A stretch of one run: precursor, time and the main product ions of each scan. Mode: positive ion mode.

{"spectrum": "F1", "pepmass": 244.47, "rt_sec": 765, "productMz": [226.259,150.965,183.041,217.039,113.055,202.903,209.181,228.901,202.177,233.928,130.920,196.046,186.886,187.908,170.968], "abundance": [100,56,42,35,31,26,23,16,14,13,13,12,12,11,8]}

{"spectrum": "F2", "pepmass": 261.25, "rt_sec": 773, "productMz": [138.933,252.806,217.767,159.198,215.179,242.968,145.117,207.206,228.834,163.015,234.222,135.143,184.993,252.171,243.906,238.821,225.077,175.108], "abundance": [100,57,44,41,37,37,29,28,24,23,21,19,18,18,16,14,13,13]}

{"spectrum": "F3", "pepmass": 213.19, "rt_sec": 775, "productMz": [195.102,93.943,177.230,170.926,191.857,139.004,156.950,134.962,109.126,155.000,121.082,180.966,167.092,184.188,113.008,169.177], "abundance": [100,71,34,11,10,9,8,5,4,3,3,3,3,3,2,2]}

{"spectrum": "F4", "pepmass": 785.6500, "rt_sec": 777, "productMz": [767.589,768.613,673.572,749.526,655.548,674.654,750.679,656.544], "abundance": [100,37,17,8,6,5,5,2]}

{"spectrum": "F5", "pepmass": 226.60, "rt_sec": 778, "productMz": [158.893,208.028,209.168,90.971,134.988,211.788,155.965,184.023,189.960,180.155,202.876,145.063,183.027,163.881,157.016,185.201,198.220,197.219], "abundance": [100,87,61,38,26,21,18,16,16,15,13,10,8,8,8,7,6,6]}

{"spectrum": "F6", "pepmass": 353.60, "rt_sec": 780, "productMz": [335.217,195.107,235.149,344.400,336.336,239.170,317.049,307.380,308.767,279.228,318.343,177.119,280.228,330.264,236.134,351.785,221.061,252.111], "abundance": [100,37,17,15,15,13,10,6,5,5,4,3,3,3,3,3,3,3]}

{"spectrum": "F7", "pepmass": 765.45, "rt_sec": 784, "productMz": [746.315,728.240,692.337,674.308,710.258,656.275,729.313,747.489,638.367,691.687,693.390,745.668,711.445,675.428,620.356,673.563,657.397,637.546], "abundance": [100,80,67,66,63,46,14,13,13,11,10,8,8,8,7,7,6,4]}

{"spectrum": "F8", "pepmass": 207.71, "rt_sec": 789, "productMz": [189.192,151.032,191.176,149.130,148.108,121.054,105.115,136.995,122.999,175.864,154.934,133.966,161.968,147.133,97.018,136.178,190.176,185.021], "abundance": [100,41,37,33,33,30,26,24,14,14,14,12,12,12,11,11,10,8]}

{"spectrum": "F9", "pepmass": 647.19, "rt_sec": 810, "productMz": [629.540,628.702,455.171,456.137,314.845,476.344,350.369,267.111,286.210,285.169,534.179,533.524,402.007,612.877,563.411,434.186,426.671,397.030], "abundance": [100,57,48,46,37,32,25,19,19,18,18,17,17,11,11,11,10,10]}

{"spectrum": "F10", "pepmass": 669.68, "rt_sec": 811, "productMz": [651.371,555.368,508.353,498.404,520.407,652.437,583.395,556.556,396.328,509.314,371.272,542.321,381.199,537.393,350.248,314.183,409.306,499.405], "abundance": [100,59,39,33,32,28,20,17,15,14,13,13,12,12,11,9,9,8]}

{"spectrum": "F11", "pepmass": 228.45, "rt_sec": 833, "productMz": [193.086,211.155,175.153,210.161,151.021,95.006,109.050,97.050,133.103,147.125,129.083,155.137], "abundance": [100,74,54,49,5,4,4,3,3,3,3,2]}

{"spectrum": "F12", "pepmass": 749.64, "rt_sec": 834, "productMz": [731.296,713.219,677.194,695.181,659.137,641.436,730.590,732.453,605.381,686.352,660.114,367.254,465.400,408.504,623.473,614.714,678.055,703.468], "abundance": [100,75,67,58,43,17,15,14,10,7,6,5,5,4,4,4,4,4]}

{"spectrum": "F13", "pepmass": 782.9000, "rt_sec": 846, "productMz": [401.385,765.549,725.463,766.638,374.334,726.500,623.511,383.196,651.361,365.225,747.651,367.163,343.352,655.394,671.533,653.628,565.422,638.289], "abundance": [100,95,72,23,22,21,17,16,15,14,10,9,9,9,8,8,8,8]}

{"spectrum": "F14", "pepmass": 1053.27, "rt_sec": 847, "productMz": [1009.689,783.566,917.428,916.407,938.630,802.599,939.580,803.802,915.735,981.592,712.357,723.900,868.653,1024.361,752.357], "abundance": [100,44,32,29,15,12,11,4,4,3,3,2,2,2,2]}

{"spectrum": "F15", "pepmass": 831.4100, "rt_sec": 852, "productMz": [814.324,653.385,635.472,483.338,796.524,813.668,267.103,540.426,281.143,812.785], "abundance": [100,32,30,23,23,19,8,3,3,2]}

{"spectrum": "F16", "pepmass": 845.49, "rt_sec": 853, "productMz": [828.388,667.257,827.734,497.209,810.491,649.431,281.253,554.238,785.790,786.700,459.339,370.142], "abundance": [100,47,29,25,24,23,20,5,5,4,3,2]}

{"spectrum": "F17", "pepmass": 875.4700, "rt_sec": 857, "productMz": [858.394,667.274,857.656,840.522,649.582,497.242,281.169,856.796,696.006,554.314,731.333,489.209,691.366,536.587], "abundance": [100,41,27,23,22,15,13,3,3,3,3,3,2,2]}

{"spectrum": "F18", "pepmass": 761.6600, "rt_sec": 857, "productMz": [743.260,725.358,744.287,582.336,726.479,689.227,707.391,564.442,653.294,671.336,583.336,565.477,745.387,380.785,412.147,617.457,635.304,706.762], "abundance": [100,62,46,31,26,25,23,22,21,20,13,13,10,9,8,8,8,6]}

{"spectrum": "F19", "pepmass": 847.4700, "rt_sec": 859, "productMz": [829.388,668.357,828.728,830.320,811.509,650.543,498.212,281.193,667.404,497.209,282.202,812.538,649.558,669.314,651.486,555.275,499.258], "abundance": [100,35,25,25,20,19,17,15,14,14,8,7,6,6,4,4,2]}

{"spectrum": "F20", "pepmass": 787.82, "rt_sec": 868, "productMz": [769.559,770.685,675.532,751.677,674.675,657.565,752.759], "abundance": [100,14,12,8,5,4,2]}

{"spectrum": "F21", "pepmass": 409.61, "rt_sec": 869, "productMz": [391.324,382.346,400.272,373.350,335.130,326.016,364.257,344.220,326.814,342.222,351.146,360.409,335.922], "abundance": [100,93,66,44,13,8,7,4,4,4,3,2,2]}

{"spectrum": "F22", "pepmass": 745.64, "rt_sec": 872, "productMz": [691.282,727.321,709.360,673.417,655.349,726.634,672.785,637.221,619.366,654.697,597.316,644.419,645.740,311.182,521.582,470.299,728.515,601.569], "abundance": [100,98,98,74,45,21,21,20,7,5,4,4,3,3,3,3,3,2]}

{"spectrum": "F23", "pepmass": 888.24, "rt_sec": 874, "productMz": [871.388,870.585,760.575,710.041,869.397,845.531,540.135,802.531,679.267,759.968,680.332,843.656,710.734,555.598,506.534,785.754,803.469,852.805], "abundance": [100,79,41,40,30,22,22,20,19,14,13,13,10,9,8,8,7,5]}

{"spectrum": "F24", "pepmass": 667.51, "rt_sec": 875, "productMz": [649.440,554.308,536.414,281.161,497.277,401.186,540.213,298.073,338.237,592.439,370.317], "abundance": [100,15,13,9,9,6,6,5,3,2,2]}

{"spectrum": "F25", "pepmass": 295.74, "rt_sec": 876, "productMz": [280.219,134.101,289.741,287.344,277.155,282.815,278.098,268.307,147.151,258.761,280.986,231.733,135.115,261.124,175.222,254.221,252.188,278.906], "abundance": [100,86,77,19,13,12,11,10,7,7,6,6,6,5,5,4,4,4]}

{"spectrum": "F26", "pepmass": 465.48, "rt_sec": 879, "productMz": [443.234,335.339,444.172,334.654,455.694,456.539,336.342,447.350,406.931,349.716,392.205,392.826,448.433,212.240,350.428,387.045,372.437,351.225], "abundance": [100,37,35,33,16,16,12,6,6,5,4,4,4,3,3,3,3,3]}

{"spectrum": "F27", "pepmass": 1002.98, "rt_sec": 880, "productMz": [985.393,787.239,984.328,939.265,888.389,799.218,860.002,440.203,831.780,722.300,824.513,438.357,631.114,829.118,952.323,756.457,685.561,809.457], "abundance": [100,28,27,25,24,21,21,19,19,18,18,17,17,16,15,14,14,13]}

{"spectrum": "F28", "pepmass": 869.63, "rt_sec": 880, "productMz": [566.375,652.444,565.392,766.534,499.405,549.466,651.421,567.400,653.483,582.425,548.432,850.467,498.356,624.527,634.423,520.332,767.564,576.461], "abundance": [100,92,60,34,28,23,22,21,20,18,17,16,15,13,13,12,11,10]}

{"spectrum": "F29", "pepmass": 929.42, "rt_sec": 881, "productMz": [912.305,655.325,816.427,514.284,501.198,911.563,632.348,497.105,388.195,799.185,785.191,281.067,815.753,868.372,638.283,346.116,519.291,610.385], "abundance": [100,49,42,32,32,19,12,11,7,7,6,5,4,4,4,3,3,3]}

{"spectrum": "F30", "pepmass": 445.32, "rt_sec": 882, "productMz": [435.506,429.189,133.976,427.522,332.071,356.277,338.270,393.859,342.286,337.220,309.290,399.359,385.184,357.044,240.284,389.366,322.106,375.060], "abundance": [100,44,39,30,24,19,16,12,11,11,10,9,9,7,7,7,6,6]}

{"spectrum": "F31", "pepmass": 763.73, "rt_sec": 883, "productMz": [691.293,727.363,745.343,673.307,709.315,744.574,655.301,726.288,690.341,708.466,672.368,654.532,637.562,619.497,636.811,743.759,601.518,618.526], "abundance": [100,98,97,90,78,63,58,34,29,27,25,19,18,12,12,6,5,4]}

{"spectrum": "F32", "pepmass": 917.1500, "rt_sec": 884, "productMz": [802.479,803.749,898.998,667.420,515.386,872.313,899.617,828.370,655.727,464.072,619.306,900.275,497.451,514.312,643.245,772.990,870.220,854.704], "abundance": [100,20,19,13,9,9,7,6,5,5,4,4,4,3,3,3,3,3]}

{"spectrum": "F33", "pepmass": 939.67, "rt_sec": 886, "productMz": [565.365,651.451,897.689,498.348,566.387,652.491,620.383,581.385,782.513,853.531,881.523,863.531,648.254,623.480,633.454,854.636,591.381,765.490], "abundance": [100,78,40,31,26,25,23,18,17,16,16,15,14,12,12,9,9,8]}

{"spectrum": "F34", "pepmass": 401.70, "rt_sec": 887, "productMz": [374.243,383.275,374.943,365.406,384.033,392.237,336.278,327.172,318.348,343.410,393.030,327.933,334.139,316.328,300.346,325.194], "abundance": [100,87,40,40,34,21,18,15,14,8,7,4,3,3,2,2]}

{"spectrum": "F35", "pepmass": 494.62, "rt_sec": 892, "productMz": [349.721,350.654,349.046,450.734,456.013,406.988,381.345,485.109,422.269,471.978,407.918,427.757,476.511,484.287,406.277,319.224,442.230,472.949], "abundance": [100,22,21,18,17,13,13,12,10,8,7,6,6,5,5,5,5,5]}

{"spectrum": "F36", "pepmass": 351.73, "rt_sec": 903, "productMz": [294.958,333.318,334.332,343.408,336.961,295.754,307.176,322.947,319.239,342.015,308.371,329.035,345.988,280.130,291.198,321.092,274.995,288.882], "abundance": [100,98,61,43,42,30,28,28,27,20,19,18,18,18,17,17,17,16]}

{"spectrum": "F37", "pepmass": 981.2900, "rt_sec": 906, "productMz": [867.500,937.519,565.394,936.855,651.472,963.464,808.460,792.577,661.478,964.400,868.666,652.587,566.401,809.609,498.238,782.589,962.445,793.414], "abundance": [100,64,13,10,10,6,5,5,5,4,4,4,3,3,3,2,2,2]}

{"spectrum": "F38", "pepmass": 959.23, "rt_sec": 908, "productMz": [662.185,940.813,489.255,941.562,715.275,925.032,560.099,923.523,915.312,928.139,418.208,929.221,769.965,926.554,500.313,411.710,692.676,395.407], "abundance": [100,51,42,27,26,23,22,17,17,16,14,13,13,12,12,11,11,11]}

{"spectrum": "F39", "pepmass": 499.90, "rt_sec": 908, "productMz": [442.478,477.494,399.680,457.395,400.474,443.379,468.384], "abundance": [100,17,15,9,9,6,2]}

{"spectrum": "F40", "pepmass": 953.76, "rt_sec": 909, "productMz": [867.549,895.568,868.569,896.555,765.480,792.510,766.516,565.344,595.413,651.379,793.593,840.578,935.541,877.468,669.526,667.502,566.477,782.595], "abundance": [100,60,47,27,22,13,10,8,7,7,6,5,4,4,4,4,3,3]}

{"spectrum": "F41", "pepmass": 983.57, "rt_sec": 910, "productMz": [938.461,868.574,939.519,869.591,897.582,925.540,867.682,898.627,926.670,795.586,595.398,822.548], "abundance": [100,70,31,29,17,15,14,9,5,3,3,2]}

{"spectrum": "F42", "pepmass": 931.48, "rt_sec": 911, "productMz": [633.249,632.170,460.182,459.162,686.254,634.297,685.152,388.094,389.069,531.270,298.058,530.291,461.247,299.097,745.991,532.227], "abundance": [100,46,31,30,28,16,10,10,9,8,8,6,4,3,3,2]}

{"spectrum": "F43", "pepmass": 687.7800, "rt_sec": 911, "productMz": [669.410,573.430,526.422,516.382,670.410,574.505,601.375,538.403,350.195,555.436,389.306,560.391,527.459,399.234,378.213,517.517,332.179,602.456], "abundance": [100,95,46,41,33,26,25,22,18,17,14,14,14,13,11,11,11,7]}

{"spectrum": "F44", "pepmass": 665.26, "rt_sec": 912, "productMz": [621.206,551.634,636.605,654.911,552.266,646.055,629.273,485.540,377.172,343.232,638.259,463.229,618.432,562.532,467.084,505.165,533.201,634.595], "abundance": [100,48,43,37,30,25,25,25,24,24,18,18,18,18,17,15,14,14]}

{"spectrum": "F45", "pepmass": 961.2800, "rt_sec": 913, "productMz": [941.471,663.304,662.633,925.101,836.718,926.797,943.387,664.749,465.035,589.264,418.741,802.678,647.863,807.899,417.727,759.636,869.033,703.687], "abundance": [100,65,29,25,23,20,19,17,15,15,13,12,11,10,10,10,9,9]}

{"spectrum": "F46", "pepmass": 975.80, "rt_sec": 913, "productMz": [955.400,839.615,957.525,687.602,861.552,931.203,671.544,958.226,882.429,926.970,708.238,940.151,509.173,956.426,863.012,804.599,845.823,779.293], "abundance": [100,39,27,26,19,18,15,11,11,9,8,6,5,5,5,5,4,4]}

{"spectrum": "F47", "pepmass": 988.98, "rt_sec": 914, "productMz": [691.336,787.184,945.250,430.885,674.467,801.524,673.727,953.533,773.474,856.568,819.631,800.237,816.704,717.852,896.567,811.912,756.698,495.035], "abundance": [100,65,47,24,22,22,16,16,15,15,12,11,11,10,10,9,9,9]}

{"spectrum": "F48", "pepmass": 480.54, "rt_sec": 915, "productMz": [335.679,458.355,472.053,462.152,349.768,471.088,401.479,437.079,398.773,315.268,326.304,392.913,409.697,418.331,342.266,314.189,376.169,310.330], "abundance": [100,70,56,51,45,44,36,29,23,23,20,20,20,17,16,15,15,15]}

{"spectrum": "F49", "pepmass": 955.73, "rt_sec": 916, "productMz": [869.625,868.764,897.622,896.743,767.540,867.818,870.637,766.558,898.686,793.473,794.502,765.751,895.804,566.305,565.291,652.528,567.345,653.543], "abundance": [100,81,70,57,24,23,22,17,15,12,10,8,8,7,6,6,4,4]}

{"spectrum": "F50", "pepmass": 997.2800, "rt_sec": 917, "productMz": [953.313,781.141,907.423,685.369,867.462,908.456,664.289,906.650,663.293,883.491,823.465,667.369,665.484,695.178,978.609,979.635,935.458,911.581], "abundance": [100,90,56,55,16,14,14,11,8,7,6,6,5,5,4,4,3,3]}

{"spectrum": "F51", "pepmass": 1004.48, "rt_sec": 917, "productMz": [691.346,787.356,959.421,674.321,692.373,788.416,960.417,675.268,673.432,431.243,513.402,651.472,565.375,605.473,958.801], "abundance": [100,75,34,29,28,25,15,9,8,5,4,4,3,2,2]}

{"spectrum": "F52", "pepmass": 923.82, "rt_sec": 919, "productMz": [565.367,637.427,498.387,604.367,768.566,778.441,566.472,751.373,853.622,638.448,794.470,581.481,576.435,605.416,609.438,632.386,854.633,651.433], "abundance": [100,53,29,25,21,20,19,18,18,14,12,11,11,9,9,8,8,8]}

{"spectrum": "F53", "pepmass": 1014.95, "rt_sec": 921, "productMz": [970.367,900.661,840.497,865.687,899.992,996.576,979.499,971.486,841.576,997.636,982.671,897.797,942.499,842.671,665.557,925.729,857.697,954.022], "abundance": [100,28,14,14,13,10,8,8,8,7,5,4,4,4,4,3,3,3]}

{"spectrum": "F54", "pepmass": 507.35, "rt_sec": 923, "productMz": [407.716,450.391,462.351,484.993,418.104,379.355,449.525,399.095,441.482,461.712,497.965,484.326], "abundance": [100,14,11,11,10,4,4,4,3,3,3,2]}

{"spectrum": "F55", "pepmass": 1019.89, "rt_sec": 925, "productMz": [803.406,976.661,975.745,707.353,974.904,938.770,985.123,1002.766,895.574,846.446,767.728,847.369,988.743,973.989,980.881,905.602,765.818,651.483], "abundance": [100,71,49,43,38,35,33,31,29,27,26,22,22,20,19,18,17,17]}

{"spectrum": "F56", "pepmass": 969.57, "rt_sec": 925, "productMz": [808.607,837.278,794.607,867.620,724.193,893.496,667.437,793.607,765.589,781.441,651.508,595.375,866.511,780.588,924.524,951.686,851.769,925.549], "abundance": [100,33,20,20,16,15,14,12,12,10,10,8,8,8,7,7,7,7]}

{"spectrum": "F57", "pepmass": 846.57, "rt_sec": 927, "productMz": [667.294,649.493,497.164,828.326,281.168,540.238,554.363,401.355], "abundance": [100,45,13,12,9,4,3,2]}

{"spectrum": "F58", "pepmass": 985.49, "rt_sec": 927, "productMz": [940.514,870.582,898.608,939.789,926.565,869.560,815.339,941.626,871.681,868.642,927.589,899.581,938.662,952.529,796.523,928.549,865.555,925.866], "abundance": [100,75,36,26,25,22,21,17,14,14,11,11,10,9,9,8,8,6]}

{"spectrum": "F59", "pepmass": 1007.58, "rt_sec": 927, "productMz": [961.573,962.535,767.529,989.611,921.571,979.560,980.690,768.639,854.566,894.598,906.516,711.592,990.593,963.655,880.471,922.615,766.637,654.516], "abundance": [100,55,50,40,31,30,25,25,25,19,18,17,16,16,16,15,14,14]}

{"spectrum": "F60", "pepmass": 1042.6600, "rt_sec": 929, "productMz": [797.519,798.543,1006.547,1024.665,1007.547,1025.706,866.526,1023.989,867.479,687.488,754.465,894.416,744.491,928.657,871.628,881.506,779.430,823.488], "abundance": [100,42,37,27,21,14,9,7,7,6,5,5,4,4,4,3,3,3]}

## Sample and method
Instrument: LTQ Advantage Max spectrometer
Sample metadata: run type: standard; method: LTQ Advantage Max
Title: Cyanobacteria, secondary metabolites
